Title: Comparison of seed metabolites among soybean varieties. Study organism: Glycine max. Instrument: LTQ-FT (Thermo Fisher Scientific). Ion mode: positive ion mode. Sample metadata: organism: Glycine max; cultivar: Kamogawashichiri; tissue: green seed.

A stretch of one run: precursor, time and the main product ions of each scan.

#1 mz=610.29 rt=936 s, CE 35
592.39/0.03, 591.27/0.02, 578.52/0.07, 577.31/0.25, 560.25/0.02, 450.31/0.03, 449.35/0.27, 448.33/0.99, 437.29/0.03, 436.23/0.12, 434.35/0.02, 404.28/0.03, 399.33/0.04, 398.34/0.27, 397.33/1.00, 396.51/0.10, 395.31/0.06, 380.37/0.02, 369.39/0.04, 368.34/0.15, 367.59/0.02, 366.29/0.07, 365.23/0.13, 336.24/0.02, 236.25/0.10, 224.20/0.02, 195.11/0.17, 192.33/0.03, 174.13/0.02

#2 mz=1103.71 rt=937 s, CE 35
1085.79/0.03, 1084.70/0.12, 1083.67/0.17, 1045.62/0.10, 1044.38/0.17, 1043.53/0.32, 970.83/0.03, 893.39/0.07, 892.44/0.13, 891.40/0.03, 875.52/0.05, 874.61/0.03, 859.29/0.05, 835.40/0.03, 834.55/0.07, 833.86/0.02, 745.60/0.05, 667.41/0.08, 666.42/0.37, 665.36/1.00, 649.45/0.02, 648.30/0.08, 647.31/0.19, 638.38/0.03, 608.56/0.03, 607.50/0.10, 536.51/0.02, 535.66/0.04, 514.24/0.06, 504.25/0.08, 487.33/0.07, 486.34/0.08, 485.34/0.13, 458.02/0.02, 339.61/0.05, 338.95/0.03

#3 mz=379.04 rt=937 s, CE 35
360.74/0.02, 312.03/0.27, 311.08/0.12, 310.05/1.00

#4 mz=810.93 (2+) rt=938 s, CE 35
1223.78/0.04, 1222.61/0.10, 1221.58/0.10, 1166.64/0.08, 1165.65/0.15, 1164.62/0.27, 1066.70/0.05, 1065.63/0.11, 995.60/0.02, 994.53/0.07, 794.49/0.03, 793.81/0.07, 793.11/0.04, 789.54/0.03, 788.82/0.08, 788.14/0.19, 780.29/0.03, 737.14/1.00, 736.40/0.65, 728.77/0.03, 727.84/0.06, 723.54/0.02, 722.67/0.20, 682.35/0.02, 681.16/0.13, 680.13/0.75, 671.38/0.03, 667.65/0.03, 666.58/0.17, 665.88/0.14, 657.67/0.03, 626.31/0.02, 439.30/0.03, 421.34/0.02, 396.36/0.02, 308.30/0.03

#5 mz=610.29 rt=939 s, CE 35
593.38/0.02, 592.39/0.02, 578.41/0.08, 577.36/0.20, 450.41/0.04, 449.39/0.21, 448.30/0.91, 436.24/0.13, 434.33/0.02, 404.32/0.03, 399.40/0.03, 398.28/0.22, 397.22/1.00, 395.32/0.03, 368.21/0.11, 366.32/0.06, 365.26/0.15, 348.35/0.03, 236.21/0.09, 224.19/0.02, 195.11/0.14, 192.16/0.02

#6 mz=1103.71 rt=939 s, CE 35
1085.76/0.04, 1084.70/0.19, 1083.63/0.15, 1045.53/0.08, 1044.54/0.23, 1043.47/0.34, 989.16/0.02, 988.51/0.04, 970.66/0.03, 894.61/0.02, 893.30/0.14, 892.39/0.14, 891.36/0.03, 876.68/0.02, 859.49/0.06, 835.17/0.03, 834.48/0.06, 746.45/0.04, 745.51/0.04, 667.29/0.11, 666.39/0.35, 665.38/1.00, 648.34/0.08, 647.31/0.21, 633.44/0.04, 607.35/0.12, 598.65/0.03, 537.17/0.03, 536.19/0.04, 514.44/0.06, 504.28/0.03, 486.33/0.14, 485.38/0.10, 391.50/0.03, 357.16/0.03, 339.34/0.05

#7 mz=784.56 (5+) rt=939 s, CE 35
1225.25/0.02, 957.03/0.17, 955.97/1.00, 952.62/0.05, 951.08/0.03, 949.48/0.07, 944.64/0.09, 943.66/0.12, 941.66/0.03, 938.83/0.06, 937.88/0.03, 934.07/0.02, 933.40/0.04, 919.94/0.05, 919.21/0.08, 912.55/0.08, 909.29/0.03, 905.50/0.06, 765.84/0.03, 765.03/0.09, 730.55/0.02

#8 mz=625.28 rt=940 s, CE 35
608.35/0.45, 607.32/1.00, 593.42/0.15, 509.37/0.03, 450.26/0.04, 448.46/0.03, 414.37/0.13, 413.24/0.60, 411.39/0.07, 396.44/0.05, 395.31/0.19, 382.42/0.03, 381.36/0.08, 379.23/0.02, 363.39/0.03, 354.42/0.03, 353.15/0.02, 292.34/0.03, 195.12/0.06

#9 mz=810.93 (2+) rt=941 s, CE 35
1223.68/0.04, 1222.67/0.08, 1221.73/0.07, 1166.65/0.04, 1165.66/0.12, 1164.66/0.18, 1136.75/0.03, 1066.56/0.06, 1065.61/0.09, 995.48/0.03, 994.48/0.05, 794.01/0.04, 793.18/0.08, 789.05/0.04, 788.15/0.15, 780.36/0.02, 737.63/0.17, 736.64/1.00, 728.61/0.03, 727.79/0.06, 723.12/0.08, 722.43/0.09, 681.85/0.03, 680.62/0.34, 679.84/0.37, 671.69/0.03, 667.20/0.05, 666.11/0.22, 609.49/0.02, 538.39/0.03, 456.29/0.03, 308.25/0.03

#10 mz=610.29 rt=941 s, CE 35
593.30/0.03, 592.41/0.03, 591.39/0.03, 578.37/0.08, 577.32/0.24, 450.39/0.03, 449.31/0.22, 448.26/0.90, 437.29/0.03, 436.22/0.15, 399.34/0.05, 398.32/0.25, 397.27/1.00, 395.45/0.04, 381.32/0.02, 369.33/0.02, 368.28/0.10, 366.41/0.04, 365.30/0.12, 336.30/0.02, 236.33/0.07, 195.11/0.15, 192.19/0.03, 174.17/0.03

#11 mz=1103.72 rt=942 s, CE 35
1085.74/0.05, 1084.69/0.15, 1083.74/0.11, 1045.57/0.05, 1044.59/0.18, 1043.53/0.29, 894.09/0.04, 892.47/0.08, 891.60/0.08, 875.54/0.03, 874.56/0.02, 859.43/0.03, 834.34/0.05, 745.76/0.04, 712.48/0.03, 667.42/0.09, 666.29/0.33, 665.35/1.00, 648.46/0.06, 647.35/0.23, 637.32/0.02, 632.40/0.06, 608.53/0.06, 607.43/0.05, 598.45/0.03, 537.37/0.03, 536.32/0.04, 514.33/0.03, 504.30/0.05, 487.39/0.02, 486.32/0.10, 485.35/0.12, 391.42/0.04, 357.34/0.03, 340.38/0.02, 339.31/0.04

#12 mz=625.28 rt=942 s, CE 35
609.48/0.04, 608.40/0.44, 607.37/1.00, 606.68/0.08, 605.49/0.03, 594.40/0.03, 593.41/0.20, 591.07/0.03, 526.62/0.03, 491.25/0.02, 450.33/0.03, 414.33/0.15, 413.25/0.72, 411.34/0.06, 396.30/0.04, 395.28/0.18, 382.26/0.04, 381.29/0.14, 366.27/0.03, 364.20/0.02, 363.13/0.05, 353.26/0.03, 321.13/0.02, 294.35/0.02, 195.03/0.06

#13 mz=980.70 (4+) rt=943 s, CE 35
1274.76/0.33, 1273.83/0.43, 1268.83/0.27, 1264.70/0.21, 1255.43/0.13, 1250.14/0.15, 1242.96/0.15, 1224.78/0.17, 1217.36/0.41, 1216.13/1.00, 1212.23/0.19, 1206.68/0.41, 1203.64/0.17, 1193.11/0.22, 1185.93/0.16, 1167.92/0.25, 1156.22/0.17, 1146.17/0.14, 1134.80/0.13, 1128.48/0.19, 1125.03/0.17, 1123.91/0.14, 965.02/0.35, 961.71/0.27, 956.20/0.37, 951.19/0.24, 934.00/0.27, 929.30/0.18, 927.32/0.15, 915.56/0.13, 898.64/0.16, 894.83/0.15, 887.84/0.16, 882.49/0.13, 874.76/0.21, 831.61/0.18

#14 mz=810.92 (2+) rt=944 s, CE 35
1222.61/0.04, 1221.69/0.09, 1166.68/0.03, 1165.56/0.10, 1164.58/0.18, 1066.64/0.04, 1065.59/0.09, 995.58/0.02, 994.67/0.04, 793.63/0.07, 792.84/0.05, 788.99/0.03, 788.16/0.11, 738.20/0.04, 737.49/0.14, 736.64/1.00, 728.51/0.02, 727.76/0.05, 723.66/0.03, 723.06/0.06, 722.45/0.08, 681.11/0.11, 680.13/0.55, 667.20/0.03, 666.18/0.16, 538.39/0.02

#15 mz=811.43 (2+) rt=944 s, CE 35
1222.61/0.04, 1221.65/0.07, 1166.56/0.03, 1165.66/0.09, 1164.68/0.16, 1066.60/0.05, 1065.57/0.07, 994.51/0.04, 793.91/0.04, 793.11/0.07, 788.94/0.07, 788.14/0.12, 737.66/0.22, 736.63/1.00, 727.76/0.04, 723.15/0.07, 722.43/0.06, 681.63/0.04, 680.57/0.28, 679.85/0.28, 667.18/0.03, 666.15/0.15, 308.40/0.03

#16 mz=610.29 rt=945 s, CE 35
593.36/0.02, 592.45/0.04, 591.40/0.03, 579.43/0.02, 578.41/0.07, 577.29/0.20, 450.36/0.06, 449.29/0.26, 448.27/0.92, 436.23/0.14, 434.26/0.03, 399.46/0.04, 398.30/0.26, 397.21/1.00, 395.32/0.03, 369.29/0.03, 368.19/0.12, 366.31/0.05, 365.33/0.13, 236.16/0.07, 224.32/0.03, 196.23/0.03, 195.22/0.14, 192.19/0.02, 174.27/0.03

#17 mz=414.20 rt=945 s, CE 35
396.91/1.00, 379.17/0.20

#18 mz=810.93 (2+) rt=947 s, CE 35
1223.78/0.02, 1222.74/0.04, 1221.73/0.10, 1166.57/0.04, 1165.62/0.12, 1164.66/0.20, 1066.55/0.04, 1065.58/0.08, 994.49/0.05, 794.53/0.03, 793.14/0.07, 789.04/0.03, 788.20/0.14, 738.26/0.04, 737.47/0.13, 736.65/1.00, 727.71/0.06, 723.58/0.03, 722.75/0.20, 681.55/0.02, 680.91/0.14, 680.09/0.62, 667.04/0.04, 666.27/0.18, 658.08/0.02, 555.54/0.03, 538.31/0.02, 308.22/0.03

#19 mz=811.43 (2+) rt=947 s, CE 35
1223.80/0.04, 1222.69/0.07, 1221.72/0.15, 1181.51/0.02, 1166.66/0.06, 1165.69/0.15, 1164.61/0.34, 1136.63/0.02, 1067.71/0.02, 1066.74/0.10, 1065.60/0.09, 995.53/0.04, 994.54/0.06, 794.66/0.04, 793.80/0.08, 793.19/0.07, 789.10/0.05, 788.12/0.23, 738.09/0.08, 737.17/0.87, 736.46/0.97, 728.60/0.03, 727.64/0.09, 723.68/0.06, 722.71/0.24, 681.63/0.05, 680.98/0.17, 680.14/1.00, 671.04/0.02, 667.69/0.02, 666.64/0.16, 665.83/0.15, 538.30/0.02, 456.34/0.05, 439.37/0.03, 308.33/0.03

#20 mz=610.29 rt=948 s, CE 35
592.39/0.02, 591.43/0.03, 578.33/0.10, 577.32/0.22, 450.26/0.04, 449.28/0.22, 448.26/0.94, 437.28/0.03, 436.20/0.14, 434.35/0.03, 399.43/0.03, 398.32/0.20, 397.30/1.00, 396.40/0.10, 395.39/0.03, 369.38/0.03, 368.38/0.10, 366.33/0.06, 365.32/0.12, 336.31/0.03, 236.32/0.08, 195.10/0.15, 192.13/0.02, 174.24/0.02

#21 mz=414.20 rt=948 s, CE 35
396.86/1.00, 379.22/0.16, 378.54/0.09, 346.14/0.07

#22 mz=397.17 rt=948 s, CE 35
385.14/0.02, 379.07/1.00, 378.41/0.08, 361.42/0.04, 360.77/0.08, 355.13/0.03, 340.54/0.03, 307.17/0.07, 265.17/0.02, 235.28/0.02, 229.17/0.02, 176.34/0.05, 175.38/0.03

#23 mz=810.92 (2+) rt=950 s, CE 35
1358.92/0.03, 1223.83/0.04, 1222.65/0.06, 1221.69/0.11, 1166.65/0.07, 1165.68/0.19, 1164.64/0.29, 1067.60/0.04, 1066.53/0.08, 1065.60/0.12, 995.61/0.02, 994.55/0.07, 795.54/0.02, 793.86/0.08, 793.20/0.07, 788.87/0.13, 788.01/0.24, 738.09/0.07, 737.13/1.00, 736.38/0.81, 727.90/0.09, 723.53/0.06, 722.71/0.22, 714.04/0.02, 681.13/0.30, 680.10/0.87, 671.38/0.05, 667.08/0.05, 666.08/0.30, 626.33/0.02, 555.37/0.03, 538.43/0.03, 478.27/0.03, 439.17/0.03, 396.37/0.02, 308.38/0.05

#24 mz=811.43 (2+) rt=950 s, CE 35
1222.67/0.06, 1221.64/0.07, 1166.74/0.05, 1165.67/0.13, 1164.64/0.17, 1066.49/0.05, 1065.62/0.08, 995.67/0.02, 994.61/0.05, 794.18/0.09, 793.25/0.07, 788.71/0.12, 787.89/0.07, 737.69/0.19, 736.63/1.00, 728.82/0.02, 728.15/0.03, 727.48/0.04, 724.20/0.02, 723.54/0.03, 722.77/0.10, 681.74/0.04, 680.97/0.07, 680.14/0.56, 671.23/0.02, 667.01/0.05, 666.13/0.17, 421.34/0.02, 308.26/0.03

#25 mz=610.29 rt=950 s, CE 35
593.35/0.03, 592.40/0.03, 591.32/0.02, 578.38/0.08, 577.35/0.20, 450.38/0.05, 449.30/0.24, 448.28/1.00, 437.27/0.03, 436.23/0.17, 399.33/0.05, 398.36/0.20, 397.36/0.99, 396.47/0.11, 395.36/0.03, 381.39/0.02, 368.24/0.08, 366.23/0.04, 365.19/0.15, 337.33/0.02, 333.32/0.03, 236.28/0.06, 196.26/0.03, 195.15/0.17, 192.22/0.02

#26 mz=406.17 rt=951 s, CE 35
388.28/0.02, 277.12/0.09, 260.27/0.11, 259.17/1.00

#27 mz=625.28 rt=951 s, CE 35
609.31/0.03, 608.36/0.31, 607.34/1.00, 594.26/0.04, 593.36/0.21, 591.52/0.02, 451.48/0.03, 448.38/0.02, 414.37/0.13, 413.23/0.64, 411.38/0.07, 396.31/0.04, 395.26/0.22, 382.34/0.02, 381.36/0.08, 363.39/0.02, 354.29/0.03, 294.33/0.02, 195.17/0.05

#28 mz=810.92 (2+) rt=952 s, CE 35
1223.67/0.03, 1222.70/0.11, 1221.67/0.15, 1166.77/0.05, 1165.65/0.17, 1164.60/0.30, 1066.69/0.10, 1065.53/0.12, 995.63/0.03, 994.45/0.05, 793.98/0.08, 793.22/0.12, 789.68/0.03, 788.59/0.17, 787.88/0.15, 737.98/0.08, 737.16/0.69, 736.40/1.00, 728.57/0.04, 727.78/0.05, 723.59/0.07, 722.67/0.26, 688.90/0.02, 682.06/0.03, 681.04/0.16, 680.15/0.85, 671.33/0.03, 667.18/0.08, 666.18/0.23, 657.60/0.02, 555.30/0.02, 538.21/0.03, 456.27/0.03, 439.21/0.03, 421.17/0.02, 308.34/0.04

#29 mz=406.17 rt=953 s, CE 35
388.34/0.02, 277.11/0.09, 260.26/0.12, 259.22/1.00

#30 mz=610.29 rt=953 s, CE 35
592.39/0.03, 591.39/0.02, 578.34/0.07, 577.29/0.25, 450.27/0.03, 449.34/0.24, 448.26/0.92, 437.21/0.03, 436.20/0.13, 434.42/0.02, 404.34/0.02, 399.34/0.04, 398.26/0.26, 397.31/1.00, 396.57/0.08, 395.30/0.03, 369.40/0.02, 368.23/0.12, 366.32/0.05, 365.28/0.16, 354.25/0.02, 348.28/0.02, 336.27/0.02, 236.13/0.08, 224.20/0.02, 196.09/0.02, 195.11/0.17, 192.24/0.02, 174.27/0.02
